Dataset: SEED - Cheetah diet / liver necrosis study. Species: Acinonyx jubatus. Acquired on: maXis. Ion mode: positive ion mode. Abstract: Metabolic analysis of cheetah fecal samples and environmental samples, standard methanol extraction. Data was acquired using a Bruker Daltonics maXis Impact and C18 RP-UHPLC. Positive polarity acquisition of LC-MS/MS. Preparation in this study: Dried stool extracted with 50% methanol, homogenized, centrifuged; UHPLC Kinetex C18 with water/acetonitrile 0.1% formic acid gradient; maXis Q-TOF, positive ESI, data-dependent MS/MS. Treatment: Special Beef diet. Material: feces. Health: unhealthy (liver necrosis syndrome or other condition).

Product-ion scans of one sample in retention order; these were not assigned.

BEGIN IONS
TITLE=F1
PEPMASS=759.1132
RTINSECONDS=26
121.0645 31
122.0664 3
138.0914 17
139.0938 2
540.0036 2
622.0285 100
623.0306 14
624.0320 3
END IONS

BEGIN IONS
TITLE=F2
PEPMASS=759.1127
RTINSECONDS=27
121.0642 36
122.0676 4
138.0911 14
139.0933 1
477.9847 1
540.0039 3
558.0129 1
622.0286 100
623.0303 17
624.0344 2
END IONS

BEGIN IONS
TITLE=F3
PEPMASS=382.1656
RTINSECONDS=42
84.9600 8
138.0224 5
156.0330 9
174.0424 5
184.0279 100
185.0305 4
192.0540 3
202.0383 95
203.0420 7
204.0390 2
220.0489 36
221.0543 3
222.0460 1
237.0915 1
283.0963 22
284.1028 1
301.1062 6
END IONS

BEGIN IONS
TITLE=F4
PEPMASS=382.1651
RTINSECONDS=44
84.9595 8
130.0466 1
136.0707 1
138.0229 3
151.0932 1
156.0338 9
159.0759 1
166.0613 2
174.0179 1
174.0437 3
184.0281 86
185.0311 8
192.0544 4
196.0961 1
202.0389 100
203.0420 7
220.0499 35
221.0538 3
223.1085 1
255.1009 3
283.0966 17
284.0995 2
301.1065 6
END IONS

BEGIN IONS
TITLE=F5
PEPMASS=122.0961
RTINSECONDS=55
77.0388 38
78.0421 5
79.0543 37
80.0583 5
81.0328 2
95.0497 16
96.0502 2
102.0469 2
103.0542 68
104.0565 8
105.0450 12
105.0698 100
106.0476 2
106.0731 8
END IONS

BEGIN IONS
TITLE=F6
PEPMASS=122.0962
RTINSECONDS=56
77.0390 69
78.0439 6
79.0546 44
80.0575 6
95.0485 17
103.0539 74
104.0448 3
104.0589 10
105.0439 21
105.0699 100
106.0467 2
106.0725 11
END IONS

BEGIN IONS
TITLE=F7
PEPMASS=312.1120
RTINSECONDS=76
105.0354 2
149.0605 7
150.0768 100
151.0799 8
165.0201 2
210.9737 14
228.9841 15
246.9942 14
247.9978 3
248.9923 2
265.0052 21
266.0086 1
267.0003 1
283.0144 9
284.0126 1
END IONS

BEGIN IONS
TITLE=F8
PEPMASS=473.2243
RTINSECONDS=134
116.0706 7
177.1024 2
195.0768 59
196.0740 5
223.0719 100
224.0724 13
294.1433 13
322.1431 9
323.1416 3
END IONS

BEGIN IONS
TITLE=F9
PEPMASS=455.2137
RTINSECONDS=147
70.0660 2
74.0605 1
116.0705 9
120.0452 3
120.0780 1
122.0609 3
129.1037 3
144.0641 1
161.0700 5
166.0501 3
195.0765 57
195.1109 2
196.0779 6
213.0854 2
223.0328 2
223.0708 100
224.0748 12
230.1405 1
232.1438 4
294.1459 10
295.1448 2
322.1377 5
373.1797 2
END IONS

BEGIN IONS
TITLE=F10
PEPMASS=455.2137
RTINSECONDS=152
70.0659 4
84.0803 4
116.0712 17
120.0811 5
136.0753 11
140.0663 7
155.0800 5
166.0499 5
187.1093 8
194.0862 4
195.0765 93
223.0705 100
224.0721 16
241.0863 6
278.1045 6
294.1443 8
322.1400 12
END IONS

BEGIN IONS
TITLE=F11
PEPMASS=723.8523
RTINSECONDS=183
70.0649 4
72.0808 7
119.0475 4
136.0748 42
141.1038 4
171.1475 6
173.0904 5
175.1189 10
186.1228 4
199.1434 3
211.1440 6
214.1206 13
215.1392 6
226.1180 4
235.1439 100
236.1435 10
263.1389 75
264.1417 14
282.1822 4
288.2041 4
327.1665 4
362.2074 14
383.2321 5
385.2221 4
402.2434 9
431.2285 5
476.2502 5
477.7215 5
486.2305 22
486.7302 9
487.2349 4
526.2318 4
543.2446 8
609.2886 5
645.3224 4
723.8452 10
END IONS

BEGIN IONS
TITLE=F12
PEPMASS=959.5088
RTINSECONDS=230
86.0960 3
173.0929 3
185.0905 3
216.0988 6
228.1319 6
229.1197 11
234.1203 6
246.1473 6
262.1141 10
262.8825 3
273.1634 3
295.1387 10
313.1569 11
316.1450 4
333.1792 8
337.1013 4
343.1566 4
373.2341 6
375.1997 9
381.1716 3
384.2262 3
412.2188 6
413.1947 7
430.2297 100
431.2351 19
432.2349 3
543.3203 6
544.3211 3
607.1110 5
609.1226 3
622.0294 3
687.8483 3
711.3994 4
758.3978 6
759.4080 3
959.5007 5
END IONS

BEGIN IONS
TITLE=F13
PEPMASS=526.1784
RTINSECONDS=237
86.0983 3
159.1176 4
180.1003 3
187.1438 4
229.1554 3
319.2394 3
343.1506 3
351.1719 3
369.1737 10
387.1833 11
388.1865 3
404.2088 3
405.1956 15
423.2038 14
443.1442 4
455.1356 4
467.1374 5
473.1499 3
485.1533 56
486.1563 13
487.1486 6
503.1624 100
504.1686 34
505.1648 8
507.1598 3
521.1734 4
END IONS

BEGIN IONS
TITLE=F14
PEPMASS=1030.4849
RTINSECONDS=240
215.1394 11
230.1160 8
289.1180 17
358.1339 11
363.1677 10
376.1476 19
477.2087 8
478.2093 8
487.1844 8
490.2649 11
491.2633 10
495.2182 9
505.2096 17
508.2759 18
509.2767 10
523.2139 20
633.2583 10
634.2478 9
638.3469 8
651.2747 30
655.3369 10
708.3091 8
716.2900 11
717.2904 12
734.3139 30
735.2998 16
752.3227 31
753.3322 13
829.3839 12
830.3828 13
847.3974 44
848.3913 27
849.3775 8
865.3997 38
866.4014 27
1030.4839 100
END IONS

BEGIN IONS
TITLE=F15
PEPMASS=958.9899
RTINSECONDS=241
120.0822 2
157.0981 2
183.1142 3
185.0922 3
202.1172 3
216.0975 8
217.1010 2
228.1353 8
229.1174 10
234.1228 6
246.1437 13
247.1490 2
262.1218 7
263.1167 2
295.1398 11
313.1509 16
314.1505 2
316.1524 4
331.1598 2
333.1765 7
337.0975 2
375.2043 8
412.2226 4
413.2050 8
414.2072 2
430.2309 100
431.2303 20
432.2299 6
446.2401 4
543.3121 10
544.3205 3
573.2269 3
601.2598 3
655.2575 2
758.4012 5
929.4322 2
END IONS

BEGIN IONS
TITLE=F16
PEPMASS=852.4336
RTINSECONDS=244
70.0659 4
86.0968 3
216.1005 6
217.0648 3
217.1168 100
218.1205 15
234.1254 10
262.1172 6
329.1808 3
330.1977 4
339.0074 3
375.1961 5
376.2097 5
446.2339 4
523.7556 4
544.2350 2
580.2941 4
598.2878 3
623.8057 2
627.2792 2
785.3632 3
END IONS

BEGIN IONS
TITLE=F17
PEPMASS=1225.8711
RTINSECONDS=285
337.2530 4
355.2642 77
356.2672 21
357.2693 3
373.2743 100
374.2781 27
375.2815 3
391.2858 17
392.2894 5
781.5566 2
799.5715 4
800.5700 3
801.5833 1
817.5817 7
818.5874 4
END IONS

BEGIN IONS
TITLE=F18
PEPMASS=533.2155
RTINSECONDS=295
142.9384 100
144.9337 3
145.0988 2
160.9504 3
161.1353 2
355.2624 3
399.2300 2
412.2237 2
413.2633 36
414.2721 11
415.2212 2
417.2381 25
418.2441 6
430.2393 2
431.2780 3
433.2328 2
435.2499 7
495.2135 2
531.1926 2
531.3633 2
533.2148 12
END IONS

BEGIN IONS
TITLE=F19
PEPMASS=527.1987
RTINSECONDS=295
93.0718 5
109.1066 4
133.0983 6
143.0867 4
159.1177 5
165.0876 5
175.1530 5
179.0703 7
193.0368 5
253.2017 4
301.0832 4
337.2539 4
355.2565 5
393.2104 68
394.2136 18
395.2216 4
409.2061 5
411.2232 100
412.2278 19
413.2258 5
429.2315 66
430.2345 13
433.2259 4
447.2434 32
448.2461 7
465.2518 9
466.2530 6
491.1798 13
492.1848 8
509.1864 21
510.1844 7
525.3204 4
527.2010 64
END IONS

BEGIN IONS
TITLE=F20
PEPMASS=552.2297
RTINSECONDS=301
133.1024 4
147.1162 9
161.1322 3
175.1474 4
201.1638 5
236.9777 4
355.2687 3
357.2770 4
393.2113 18
394.2152 4
395.2260 89
396.2303 31
397.2292 4
411.2188 25
412.2198 7
413.2361 100
414.2390 27
415.2402 4
417.1227 3
429.2304 15
430.2360 4
431.2474 40
432.2541 10
491.1786 5
493.1923 92
494.1929 34
495.1950 10
509.1870 8
510.1881 4
511.2021 48
512.2119 21
513.1996 5
527.1966 5
529.2147 4
549.1512 4
549.3336 7
END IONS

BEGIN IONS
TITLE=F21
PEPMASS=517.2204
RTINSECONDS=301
142.9382 100
160.9495 3
167.1080 4
351.1761 5
357.2778 3
397.2712 14
498.3147 4
END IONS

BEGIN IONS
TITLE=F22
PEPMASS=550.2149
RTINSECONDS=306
355.2597 3
393.2094 3
395.2260 2
411.2198 38
412.2278 5
429.2315 40
430.2363 13
447.1801 4
447.2426 94
448.2454 21
449.2449 6
465.2530 3
469.2149 3
509.1873 55
510.1911 20
511.1888 7
527.0613 3
527.1979 100
528.2020 22
529.1986 13
530.2065 4
545.2108 27
546.2173 11
547.2173 5
547.3268 2
548.3208 3
END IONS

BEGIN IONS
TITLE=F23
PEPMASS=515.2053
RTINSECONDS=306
136.9200 4
142.9376 72
160.9510 5
339.0508 5
395.2556 100
396.2604 29
413.2625 4
417.2419 7
435.2509 9
515.2090 5
END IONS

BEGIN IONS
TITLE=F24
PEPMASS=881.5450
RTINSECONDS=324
161.1338 3
245.1554 4
337.2540 7
339.2744 5
340.2732 5
353.2403 5
355.2639 100
356.2658 27
357.2793 67
358.2806 21
371.2539 5
373.2738 69
374.2769 24
375.2839 9
386.2912 6
389.2694 4
391.2778 6
392.2905 3
397.2740 7
412.3095 4
END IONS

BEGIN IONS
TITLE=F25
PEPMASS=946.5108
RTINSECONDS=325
129.0549 2
141.0184 3
147.0656 2
147.1158 1
159.0297 2
161.1318 1
163.1494 1
175.1489 1
177.1634 1
189.1652 2
201.1632 1
203.1794 3
207.1738 1
215.1793 3
217.1965 1
219.1753 1
229.1946 1
233.1911 1
243.2088 1
321.2610 1
339.2681 8
340.2711 2
357.2789 100
358.2821 24
359.2843 4
375.2891 8
376.2933 2
405.3551 1
423.3633 11
424.3635 4
425.3697 1
441.3730 13
442.3747 3
599.3962 2
600.4053 1
749.5767 1
END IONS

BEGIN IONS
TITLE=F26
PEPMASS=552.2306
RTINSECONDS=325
95.0854 5
135.1178 5
147.1159 3
161.1335 4
173.1303 3
175.1512 5
215.1779 4
272.9981 5
349.0704 3
357.2778 12
358.2837 3
395.2260 79
396.2252 21
399.1114 3
403.1061 4
411.2200 4
413.2362 100
414.2387 29
415.2405 7
429.2313 4
431.2470 44
432.2527 6
433.2584 3
449.2541 8
493.1924 80
494.1950 32
495.1956 6
511.2030 83
512.2096 33
513.2031 11
515.1938 3
529.2133 86
530.2195 20
531.2123 8
547.2249 20
548.2280 8
END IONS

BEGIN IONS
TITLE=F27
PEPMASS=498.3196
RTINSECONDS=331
395.2273 14
413.2345 11
431.2456 14
432.2509 10
449.2584 21
450.2579 9
467.2681 8
468.2715 5
496.3068 14
498.3175 100
END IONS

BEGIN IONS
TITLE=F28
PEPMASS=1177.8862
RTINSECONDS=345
215.1787 1
229.1946 1
243.2107 1
321.2582 1
339.2683 6
340.2689 2
357.2786 100
358.2826 29
359.2856 4
375.2897 25
376.2927 6
749.5684 1
END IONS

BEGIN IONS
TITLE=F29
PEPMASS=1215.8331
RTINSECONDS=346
805.5319 3
806.5386 1
821.5219 1
823.5408 100
824.5452 49
825.5463 15
826.5485 3
827.5342 2
1215.8361 1
END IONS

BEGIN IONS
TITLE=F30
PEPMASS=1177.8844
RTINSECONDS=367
195.1378 1
215.1791 1
243.2103 1
321.2576 1
339.2682 9
340.2714 2
357.2790 100
357.8153 1
358.2821 40
359.2851 5
375.2891 29
376.2925 8
377.2951 1
393.2995 3
767.5815 5
768.5854 3
785.5922 24
786.5956 13
787.5998 4
END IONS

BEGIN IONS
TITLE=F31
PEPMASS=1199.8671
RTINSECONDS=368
357.2791 2
415.2820 100
416.2856 26
417.2887 4
433.2924 13
434.2958 3
608.4192 2
608.9214 1
807.5740 19
808.5771 10
809.5803 3
END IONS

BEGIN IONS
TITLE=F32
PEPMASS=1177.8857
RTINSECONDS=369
339.2683 7
340.2712 2
357.2790 100
358.2821 31
359.2853 4
375.2892 20
376.2928 5
393.2999 2
767.5825 3
768.5853 2
785.5920 15
786.5958 8
787.5991 2
END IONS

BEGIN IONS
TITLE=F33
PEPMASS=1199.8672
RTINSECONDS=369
357.2788 2
413.2661 11
414.2694 3
415.2820 100
416.2854 25
417.2884 4
433.2923 14
434.2964 3
608.4187 1
608.9212 1
807.5740 18
808.5771 10
809.5795 3
END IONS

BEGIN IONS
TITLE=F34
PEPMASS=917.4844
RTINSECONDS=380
917.3909 6
917.4907 100
END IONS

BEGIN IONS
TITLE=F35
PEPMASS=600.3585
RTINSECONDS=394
498.3591 2
541.3156 1
559.3288 30
560.3364 11
561.3495 2
577.3404 100
577.7423 1
578.3483 33
579.3483 11
580.3550 1
581.3167 2
585.3256 2
595.3518 35
596.3542 13
597.3584 2
END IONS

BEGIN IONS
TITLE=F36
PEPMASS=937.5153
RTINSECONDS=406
109.0286 55
127.0372 7
169.0503 100
170.0508 8
211.0611 8
271.0798 9
331.1029 26
332.1142 9
439.3616 8
440.3648 7
457.3757 7
459.3735 4
END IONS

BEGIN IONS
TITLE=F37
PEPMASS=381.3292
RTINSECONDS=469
111.0369 32
127.0317 10
129.0493 20
131.0260 13
145.0451 16
303.1831 4
363.3176 13
365.3171 7
381.3286 100
END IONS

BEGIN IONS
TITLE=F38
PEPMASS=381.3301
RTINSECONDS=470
111.0373 16
113.0161 4
127.0338 4
129.0478 24
130.0498 3
145.0415 16
363.3184 16
364.3188 4
365.3065 6
381.3296 100
END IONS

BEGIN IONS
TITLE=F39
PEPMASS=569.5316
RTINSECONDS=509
77.0027 2
97.1028 3
99.0629 4
113.0785 2
117.0375 3
131.0899 4
184.8871 3
213.1529 3
311.2903 4
317.2509 6
331.3069 4
551.5212 14
552.5212 4
553.5189 3
569.5337 100
END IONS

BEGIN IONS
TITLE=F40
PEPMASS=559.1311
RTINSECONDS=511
73.0482 3
97.0643 1
184.8884 3
223.0646 7
224.0589 2
225.0498 5
226.0458 2
227.0431 3
266.9996 1
281.0540 2
282.0490 2
284.8158 2
285.0150 3
286.0152 1
287.0065 6
299.0614 6
300.0651 2
301.0606 7
301.2143 1
355.0697 4
356.0699 6
357.0673 11
358.0727 2
359.0635 3
371.1021 2
373.0982 4
497.2812 1
519.2614 2
557.3992 1
559.1296 100
END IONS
